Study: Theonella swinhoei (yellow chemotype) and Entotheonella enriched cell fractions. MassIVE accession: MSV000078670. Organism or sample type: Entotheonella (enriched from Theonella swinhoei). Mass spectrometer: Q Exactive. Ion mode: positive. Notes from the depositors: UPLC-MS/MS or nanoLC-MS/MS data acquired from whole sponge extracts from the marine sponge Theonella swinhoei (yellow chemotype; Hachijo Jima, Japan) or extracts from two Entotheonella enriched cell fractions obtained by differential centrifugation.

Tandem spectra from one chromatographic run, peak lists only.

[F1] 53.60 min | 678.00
259.242[999]
177.164[934]
357.242[687]
173.132[676]
189.164[394]
537.487[263]
361.273[238]
260.245[198]
358.245[154]
538.491[116]
178.167[116]
175.133[87]
174.136[83]
535.471[83]
255.210[77]
185.133[57]
362.277[55]
643.473[45]
163.148[45]
157.122[44]
149.132[42]
536.474[39]
190.167[39]
265.195[35]
644.474[34]
233.175[33]
292.300[32]
278.283[30]

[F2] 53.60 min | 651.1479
175.133[999]
157.122[411]
233.175[405]
184.073[123]
149.023[104]
176.136[78]
299.294[78]
159.138[74]
447.294[69]
291.216[67]
621.418[66]
251.185[63]
299.060[57]
377.315[57]
234.178[54]
223.063[52]
173.118[51]
563.375[48]
225.042[48]
135.117[47]
505.331[46]
395.326[43]
137.107[29]
359.306[27]
367.266[27]
233.153[25]
158.126[24]
389.250[24]

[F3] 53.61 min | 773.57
184.073[999]
191.143[648]
175.133[324]
643.356[268]
227.200[197]
699.415[186]
644.358[164]
549.314[160]
309.278[156]
233.175[143]
413.266[121]
225.099[120]
700.418[112]
493.250[112]
478.330[92]
192.146[85]
185.077[82]
605.376[80]
587.293[77]
195.003[63]
517.212[62]
394.347[61]
355.071[59]
299.061[56]
383.203[53]
494.251[52]
550.316[52]
588.295[51]

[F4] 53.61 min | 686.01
460.363[999]
442.353[414]
236.149[396]
461.366[361]
443.356[144]
462.370[68]
144.102[54]
237.153[49]
444.359[27]

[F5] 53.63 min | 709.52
278.284[999]
162.112[491]
175.133[413]
276.269[317]
486.379[301]
236.149[290]
460.363[220]
689.619[218]
693.614[211]
279.288[198]
184.073[190]
233.174[177]
474.378[174]
691.633[172]
472.363[165]
690.623[163]
157.122[155]
602.551[136]
336.326[123]
468.367[113]
604.565[112]
707.633[109]
352.321[107]
442.353[100]
380.315[97]
603.554[94]
266.284[85]
487.382[79]

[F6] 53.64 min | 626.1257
227.200[999]
495.266[810]
175.133[687]
149.023[479]
496.270[315]
157.122[273]
233.174[230]
439.202[184]
440.206[102]
184.074[100]
551.329[96]
439.148[95]
497.272[95]
167.034[90]
355.069[76]
552.331[70]
291.215[64]
447.292[64]
505.333[62]
383.141[59]
299.061[58]
309.225[56]
159.138[56]
285.009[56]
621.421[36]
133.086[35]
563.372[34]
478.328[34]

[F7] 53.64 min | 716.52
714.615[999]
475.382[865]
184.073[766]
476.385[698]
236.149[428]
457.371[395]
474.378[361]
713.612[343]
458.374[288]
237.153[217]
456.368[182]
227.201[171]
149.023[167]
175.133[160]
477.388[136]
238.154[87]
575.503[79]
233.175[78]
157.122[77]
459.378[43]
576.508[38]
173.133[35]
447.291[35]
679.459[32]
563.376[32]
162.112[30]
621.416[30]
505.333[29]

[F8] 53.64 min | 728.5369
708.633[999]
309.278[794]
227.200[792]
162.112[670]
184.073[493]
278.284[432]
709.636[364]
279.287[269]
726.648[262]
175.133[231]
707.629[229]
664.642[138]
547.529[133]
310.281[116]
163.116[110]
233.175[98]
336.326[92]
423.364[90]
266.284[89]
157.122[84]
262.253[83]
337.329[82]
228.204[78]
710.647[73]
422.363[72]
380.316[68]
522.524[63]
546.525[60]

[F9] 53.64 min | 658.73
357.242[999]
257.226[670]
656.584[608]
446.384[474]
432.372[472]
233.175[393]
309.278[321]
227.200[295]
259.242[224]
447.293[176]
447.387[170]
358.310[164]
433.375[160]
278.283[145]
258.230[140]
358.245[140]
621.420[137]
255.211[120]
505.335[120]
563.379[115]
389.250[113]
228.204[104]
292.299[89]
184.073[80]
290.284[76]
265.195[75]
234.179[74]
291.216[74]

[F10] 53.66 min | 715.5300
713.612[999]
475.382[971]
474.379[730]
236.149[469]
457.371[404]
456.368[310]
476.385[226]
237.152[160]
712.608[147]
458.375[102]
175.133[55]
149.023[51]
227.201[42]
184.073[38]
575.501[35]
477.385[34]
162.113[27]
238.154[26]
233.174[23]
157.123[22]
195.084[21]

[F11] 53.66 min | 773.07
184.073[999]
191.143[448]
175.133[217]
643.354[179]
699.416[158]
227.200[144]
644.358[124]
309.279[122]
413.266[122]
549.315[112]
383.204[88]
195.003[88]
493.249[87]
185.077[84]
700.416[84]
225.100[82]
478.330[77]
192.146[72]
233.175[72]
587.291[69]
285.009[62]
299.060[58]
550.317[57]
359.029[57]
605.373[56]
355.070[54]
565.519[48]
414.268[45]

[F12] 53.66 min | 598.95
175.133[999]
157.122[463]
233.174[284]
227.199[234]
149.023[157]
278.284[125]
413.264[107]
295.226[107]
478.331[106]
505.334[99]
471.301[94]
447.292[94]
176.136[92]
133.086[91]
563.376[88]
296.294[81]
177.164[79]
255.232[76]
294.280[53]
291.216[51]
299.060[50]
193.195[44]
137.133[43]
389.251[43]
159.138[43]
173.132[40]
135.117[39]
527.364[39]

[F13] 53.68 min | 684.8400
460.363[999]
442.352[411]
236.149[356]
461.367[320]
443.356[111]
462.370[55]
144.102[47]
237.152[41]
444.359[24]
290.283[21]

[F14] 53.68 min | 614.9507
175.133[999]
233.175[442]
227.201[419]
283.262[223]
413.266[143]
478.330[125]
295.227[124]
176.136[118]
505.332[106]
572.542[100]
291.214[98]
277.217[97]
193.195[96]
228.204[94]
447.291[92]
184.073[89]
563.378[85]
357.067[77]
234.178[74]
327.290[74]
313.273[65]
177.164[63]
389.249[59]
264.268[59]
259.242[59]
394.347[58]
251.185[57]
613.337[56]

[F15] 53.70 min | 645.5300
502.498[999]
264.269[718]
503.502[451]
280.263[435]
173.133[310]
135.117[242]
643.471[240]
385.237[230]
520.509[215]
259.242[211]
357.242[195]
175.133[173]
265.272[157]
521.513[93]
386.240[84]
281.266[84]
504.505[80]
157.122[78]
358.246[73]
256.263[73]
174.136[69]
260.246[64]
149.132[60]
233.175[59]
149.023[55]
309.279[50]
265.194[46]
185.132[45]

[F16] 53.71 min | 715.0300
474.379[999]
712.608[558]
475.382[470]
236.149[459]
456.368[411]
457.371[177]
476.385[120]
237.152[78]
149.024[50]
458.373[40]
175.133[39]
227.201[26]
184.073[23]
575.502[22]
477.387[22]
162.113[22]

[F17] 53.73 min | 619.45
175.133[999]
233.175[389]
283.262[182]
184.073[182]
574.555[161]
563.377[140]
505.337[122]
447.292[119]
176.136[113]
239.106[106]
478.328[101]
389.249[95]
291.216[87]
367.267[69]
251.185[69]
575.555[65]
572.542[63]
284.266[59]
600.569[57]
617.601[55]
228.232[34]
234.177[31]
556.546[30]
309.229[28]
173.117[24]
227.202[24]
554.529[24]
215.163[24]

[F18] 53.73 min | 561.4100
117.091[999]
175.133[579]
413.266[478]
157.122[303]
233.175[214]
255.232[211]
227.201[189]
173.078[149]
301.141[135]
149.023[133]
171.099[97]
118.095[79]
309.289[75]
172.095[71]
176.136[68]
295.274[66]
133.086[66]
282.278[61]
447.292[61]
478.330[56]
505.334[49]
135.117[48]
177.088[47]
251.186[43]
283.262[31]
543.397[31]
389.251[31]
159.138[27]

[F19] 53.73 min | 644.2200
502.498[999]
264.268[654]
280.263[398]
503.502[290]
173.132[254]
385.237[220]
520.508[217]
135.117[198]
259.242[192]
357.243[163]
175.133[156]
265.273[68]
386.240[63]
157.122[55]
281.267[53]
256.263[49]
309.279[47]
233.174[47]
358.245[44]
265.195[42]
521.513[41]
260.246[41]
149.133[41]
149.023[38]
174.136[37]
287.237[30]

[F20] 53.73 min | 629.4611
227.200[999]
175.133[738]
233.175[360]
228.204[193]
291.215[93]
413.266[79]
176.136[67]
309.227[65]
251.185[63]
478.328[60]
313.273[57]
184.073[57]
355.071[52]
199.169[47]
621.418[47]
447.291[46]
367.268[44]
577.521[27]
505.332[27]
173.118[24]
563.378[22]
177.054[22]
215.164[22]
173.132[22]
234.178[21]
299.059[21]

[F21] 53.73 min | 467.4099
81.071[999]
95.086[866]
57.071[722]
71.086[620]
109.102[578]
121.101[568]
69.071[513]
83.086[512]
67.055[509]
59.050[463]
85.102[455]
133.101[453]
97.102[418]
161.132[325]
93.070[315]
135.117[315]
123.117[300]
119.086[297]
147.117[293]
107.086[262]
111.117[247]
89.060[246]
91.055[214]
149.023[205]
79.055[181]
105.070[169]
357.351[167]
175.148[162]

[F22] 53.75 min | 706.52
184.073[999]
278.284[933]
276.268[556]
689.618[512]
162.112[425]
394.346[400]
175.133[355]
602.550[342]
227.201[311]
283.263[267]
255.232[222]
284.267[217]
690.623[200]
290.284[191]
645.631[162]
395.350[155]
279.287[150]
157.122[149]
233.175[131]
336.327[126]
149.023[125]
256.235[122]
603.555[121]
528.512[116]
228.204[106]
586.555[102]
628.525[99]
352.319[98]

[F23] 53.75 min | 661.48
357.242[999]
259.242[535]
358.245[270]
173.132[269]
260.245[116]
177.164[111]
265.195[93]
175.133[71]
361.273[59]
309.278[59]
149.133[54]
185.133[46]
189.164[40]
174.136[40]
359.249[38]
643.470[35]
385.237[34]
233.175[33]
257.226[32]
159.117[32]
163.148[27]
157.122[26]
223.148[24]
255.210[23]

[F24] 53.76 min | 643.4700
502.498[999]
264.268[532]
280.263[342]
173.133[276]
643.472[251]
385.237[212]
520.509[206]
135.117[202]
259.242[184]
357.242[176]
175.133[127]
386.241[64]
285.278[60]
157.122[57]
233.174[51]
309.279[49]
265.195[46]
174.136[44]
287.236[43]
149.132[41]
358.245[40]
260.245[39]
177.164[39]
256.263[36]
257.247[34]
432.368[27]
185.132[23]
149.023[22]

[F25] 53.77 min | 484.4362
59.050[999]
81.070[450]
95.086[388]
121.101[290]
71.086[277]
57.071[266]
109.101[264]
133.101[222]
69.071[212]
83.086[201]
67.055[201]
87.045[192]
97.102[192]
161.132[192]
57.034[184]
135.117[177]
85.102[167]
147.117[155]
119.086[154]
123.117[145]
117.091[143]
89.060[140]
93.070[135]
107.086[133]
357.351[129]
175.148[124]
91.055[95]
111.117[92]

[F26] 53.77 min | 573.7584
175.133[999]
157.122[448]
233.175[313]
413.267[286]
426.797[142]
447.292[111]
478.329[110]
389.251[104]
149.023[102]
133.086[98]
563.377[92]
505.333[92]
159.138[89]
176.137[85]
185.078[80]
307.274[74]
414.270[71]
291.217[63]
227.201[62]
336.802[58]
408.787[52]
381.799[51]
309.227[48]
123.117[46]
321.288[46]
331.210[45]
301.141[44]
182.190[44]

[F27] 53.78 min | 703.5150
283.263[999]
227.200[877]
255.232[591]
184.073[449]
290.284[286]
284.266[213]
228.204[145]
175.133[123]
256.235[123]
561.487[111]
563.502[98]
562.491[61]
291.287[56]
157.122[51]
701.601[48]
564.507[46]
278.284[46]
393.297[42]
149.023[41]
304.299[41]
313.272[35]
233.174[33]
575.504[28]
549.487[26]
476.385[23]
297.257[21]

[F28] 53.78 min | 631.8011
175.133[999]
157.122[418]
233.175[367]
149.023[249]
283.263[185]
413.266[107]
184.074[101]
447.293[97]
227.201[97]
176.136[92]
133.086[88]
621.417[85]
505.331[83]
389.252[78]
438.257[77]
159.138[75]
291.214[74]
309.227[74]
228.204[71]
251.184[66]
577.276[66]
563.373[61]
234.178[55]
478.328[54]
173.117[48]
367.268[47]
437.251[45]
264.268[39]

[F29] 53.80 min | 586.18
227.200[999]
175.133[574]
157.122[299]
228.204[206]
233.175[191]
296.294[148]
472.304[127]
133.086[88]
278.283[88]
149.024[86]
471.301[85]
282.279[79]
184.073[76]
199.169[76]
413.267[75]
478.330[68]
473.316[64]
474.316[62]
159.138[56]
176.136[55]
314.305[51]
568.526[51]
309.279[50]
123.117[40]
297.299[31]
528.369[28]
264.268[28]
300.289[28]

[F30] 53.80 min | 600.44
175.133[999]
233.174[425]
471.302[256]
527.365[212]
447.293[198]
505.334[191]
389.251[165]
413.267[164]
478.330[162]
563.377[157]
176.137[128]
296.294[103]
472.306[96]
278.284[93]
295.226[93]
291.216[84]
184.073[84]
259.242[81]
528.368[81]
255.232[75]
367.269[72]
313.274[69]
251.185[66]
294.279[63]
506.338[59]
215.164[59]
564.378[59]
309.227[59]

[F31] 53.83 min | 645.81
502.498[999]
264.268[723]
280.263[425]
503.501[412]
520.509[197]
265.272[160]
173.132[146]
135.117[139]
175.133[106]
521.513[95]
643.472[94]
385.237[89]
357.242[87]
281.267[86]
504.505[81]
259.242[76]
256.264[48]
157.122[44]
386.241[39]
149.132[38]
358.246[32]
174.136[31]
233.175[31]
260.245[27]
149.023[25]
287.237[23]
177.164[22]
265.195[21]

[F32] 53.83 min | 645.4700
502.498[999]
264.268[712]
503.501[438]
280.263[398]
520.508[202]
135.117[154]
173.132[142]
265.273[140]
175.133[126]
385.237[124]
259.242[99]
281.267[96]
643.469[93]
521.512[85]
504.503[78]
357.242[77]
256.264[48]
285.279[48]
386.240[45]
157.123[42]
233.174[36]
149.133[34]
149.023[34]
174.136[30]
177.164[28]
260.245[25]
313.310[24]
286.281[24]

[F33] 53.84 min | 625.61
285.278[999]
495.266[326]
286.282[220]
175.133[157]
257.247[138]
313.309[127]
496.269[121]
439.203[87]
149.023[83]
157.122[74]
233.174[59]
551.328[50]
303.289[41]
159.138[31]
439.148[29]
135.117[29]
314.313[28]
149.132[28]
187.169[27]
497.273[26]
440.207[26]
215.200[25]
201.185[24]
258.251[24]
184.073[23]
552.333[23]
163.148[22]
173.154[22]

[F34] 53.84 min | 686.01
460.363[999]
236.149[416]
442.352[403]
461.366[335]
290.284[198]
443.356[138]
684.466[125]
175.133[108]
683.463[105]
149.023[75]
462.369[72]
144.102[55]
157.122[49]
237.152[47]
233.175[41]
291.287[35]
359.028[33]
355.067[28]
304.298[21]
446.348[20]

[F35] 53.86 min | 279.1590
149.023[999]
179.000[425]
118.943[220]
160.990[197]
57.071[170]
136.953[157]
150.027[97]
95.086[57]
81.071[48]
69.071[42]
109.032[39]
109.102[38]
81.001[36]
83.086[36]
180.003[27]
90.948[26]
97.102[25]
141.000[25]
117.946[24]
71.086[24]
67.055[24]
219.048[21]

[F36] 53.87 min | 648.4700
503.501[999]
175.133[577]
265.272[445]
264.269[437]
504.505[291]
280.263[261]
281.267[254]
157.122[254]
521.512[244]
233.174[189]
502.499[159]
149.023[103]
184.074[93]
135.117[68]
176.136[52]
256.263[50]
159.138[50]
291.217[49]
646.493[31]
505.508[28]
309.227[26]
522.516[25]
282.274[24]
367.269[23]
447.289[23]
149.133[23]
503.316[22]
278.283[22]

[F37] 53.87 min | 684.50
460.363[999]
442.353[442]
236.149[375]
461.366[319]
443.356[123]
290.284[116]
175.133[106]
144.102[52]
149.023[48]
157.122[48]
359.029[46]
233.174[45]
462.370[40]
237.153[39]
446.344[34]
444.362[27]
162.112[26]
361.276[25]
474.377[22]

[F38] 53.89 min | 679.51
259.242[999]
177.164[831]
173.132[822]
357.242[793]
537.487[549]
189.164[355]
260.245[266]
538.490[261]
358.246[232]
361.273[230]
174.136[137]
178.167[127]
255.211[100]
175.133[99]
185.133[77]
190.167[72]
149.133[68]
163.148[58]
362.277[58]
157.122[52]
233.175[51]
539.495[50]
265.195[48]
363.288[45]
644.477[43]
261.253[43]
643.473[41]
292.298[39]

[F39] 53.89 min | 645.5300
502.498[999]
264.268[667]
503.501[428]
280.263[420]
520.509[197]
285.279[188]
286.282[145]
265.272[138]
173.132[123]
135.117[119]
175.133[114]
385.237[105]
281.266[96]
259.242[94]
643.473[92]
521.512[85]
357.242[76]
504.504[74]
313.310[73]
314.313[67]
256.263[45]
233.174[41]
157.123[40]
149.024[32]
386.239[32]
149.133[30]
358.247[28]
260.245[27]

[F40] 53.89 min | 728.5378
227.201[999]
309.279[903]
708.633[624]
162.112[393]
184.073[371]
709.636[280]
278.284[230]
279.287[190]
175.133[176]
310.282[159]
228.204[126]
726.651[118]
414.270[114]
664.643[100]
163.116[90]
413.266[83]
547.528[75]
423.366[72]
233.175[71]
337.329[65]
710.640[61]
157.122[59]
522.525[58]
266.284[48]
336.326[44]
422.363[44]
381.319[37]
301.141[37]

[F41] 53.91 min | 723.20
184.073[999]
707.630[267]
162.113[125]
413.266[115]
185.077[103]
278.284[97]
227.201[80]
283.263[79]
422.363[38]
550.556[35]
546.526[34]
663.640[33]
301.141[32]
175.133[28]
336.326[26]
284.266[26]
186.077[26]
474.377[24]
266.285[22]
380.316[21]

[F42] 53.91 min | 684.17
460.363[999]
442.352[372]
236.149[334]
461.366[298]
443.356[124]
175.133[122]
290.284[103]
446.345[61]
157.122[56]
144.102[51]
359.028[50]
149.023[46]
233.175[44]
237.153[34]
474.379[30]
444.365[28]
462.369[26]
361.274[26]
357.241[26]
428.336[24]

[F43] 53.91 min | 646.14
502.498[999]
264.268[683]
280.263[482]
503.502[420]
520.509[216]
175.133[159]
265.273[127]
135.117[113]
504.506[104]
173.133[104]
281.267[104]
644.474[93]
521.512[82]
157.122[74]
259.242[64]
385.237[55]
233.174[53]
256.263[45]
386.240[39]
357.243[39]
149.023[36]
643.469[34]
285.278[33]
260.244[33]
286.281[32]
149.133[27]
174.136[26]

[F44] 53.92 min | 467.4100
81.071[999]
95.086[956]
121.101[607]
57.071[563]
109.102[553]
67.055[543]
71.086[529]
133.101[518]
97.102[462]
83.086[440]
69.071[436]
119.086[382]
135.117[382]
161.133[362]
85.102[359]
147.117[320]
93.070[309]
107.086[302]
123.117[283]
91.055[281]
59.050[233]
175.148[225]
357.352[217]
111.117[207]
105.070[192]
79.055[166]
375.361[142]
149.133[135]

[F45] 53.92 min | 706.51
184.073[999]
278.284[529]
394.346[257]
689.619[247]
162.113[231]
175.133[202]
283.263[196]
276.268[189]
227.200[174]
602.551[161]
690.622[119]
290.284[107]
628.527[105]
157.122[94]
228.204[93]
284.266[91]
395.350[87]
233.174[81]
279.287[77]
645.633[75]
336.325[73]
393.297[73]
304.299[70]
603.555[63]
586.556[61]
352.321[59]
291.287[57]
292.299[57]

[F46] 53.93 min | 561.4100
413.266[999]
175.133[698]
157.123[265]
233.174[261]
301.141[209]
305.294[156]
171.100[145]
173.078[140]
195.123[130]
282.279[111]
478.332[111]
505.332[106]
441.266[102]
176.136[95]
309.289[84]
295.273[48]
488.315[47]
283.263[42]
319.274[39]
159.138[38]
447.292[38]
399.253[34]
306.298[32]
255.231[31]
414.265[31]
247.243[31]
309.228[31]
543.398[30]

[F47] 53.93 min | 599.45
175.133[999]
157.122[473]
233.174[381]
471.302[331]
447.293[173]
527.363[164]
227.200[150]
563.377[150]
149.023[141]
295.227[135]
505.334[127]
284.295[118]
176.136[116]
472.305[110]
389.251[100]
296.294[96]
278.284[88]
478.330[88]
255.233[83]
133.086[82]
413.266[80]
367.267[80]
135.117[73]
159.138[72]
291.216[69]
309.227[68]
259.241[66]
294.279[66]

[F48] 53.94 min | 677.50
259.242[999]
357.242[773]
177.164[733]
173.133[695]
537.488[605]
189.164[316]
361.273[243]
538.491[209]
358.246[164]
260.245[133]
175.133[132]
535.471[95]
643.473[81]
178.167[79]
185.133[73]
174.136[71]
157.122[65]
163.148[62]
255.210[61]
149.132[58]
233.174[56]
362.276[47]
278.283[43]
265.195[42]
292.300[42]
285.278[40]
644.477[38]
536.476[38]

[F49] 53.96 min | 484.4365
59.050[999]
81.070[671]
95.086[645]
121.101[472]
133.101[433]
57.071[392]
109.102[368]
71.086[352]
67.055[345]
83.086[334]
161.132[304]
97.102[281]
135.117[276]
147.117[268]
69.071[258]
119.086[255]
85.102[254]
93.070[216]
357.352[207]
123.117[199]
91.055[191]
87.045[176]
57.034[171]
107.086[162]
175.148[159]
105.070[158]
111.117[146]
117.091[138]

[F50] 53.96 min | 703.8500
283.263[999]
227.200[942]
184.073[385]
290.284[357]
175.133[224]
284.266[202]
228.204[160]
563.502[138]
255.232[136]
393.297[122]
561.489[103]
157.122[90]
291.287[83]
278.284[81]
233.175[70]
149.023[64]
304.299[64]
564.507[54]
562.493[53]
297.257[50]
549.487[42]
292.299[41]
701.601[40]
285.274[39]
575.504[38]
191.143[37]
282.279[27]
176.136[25]

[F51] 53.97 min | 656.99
432.368[999]
175.133[587]
227.200[468]
433.371[290]
299.294[277]
446.384[258]
157.122[249]
285.279[221]
233.174[205]
173.133[107]
327.325[107]
358.310[104]
313.308[103]
447.387[91]
228.203[82]
621.416[81]
300.297[80]
389.250[74]
357.241[73]
505.334[72]
447.291[68]
563.372[66]
257.226[63]
149.024[61]
176.137[54]
291.216[54]
159.138[52]
413.266[51]
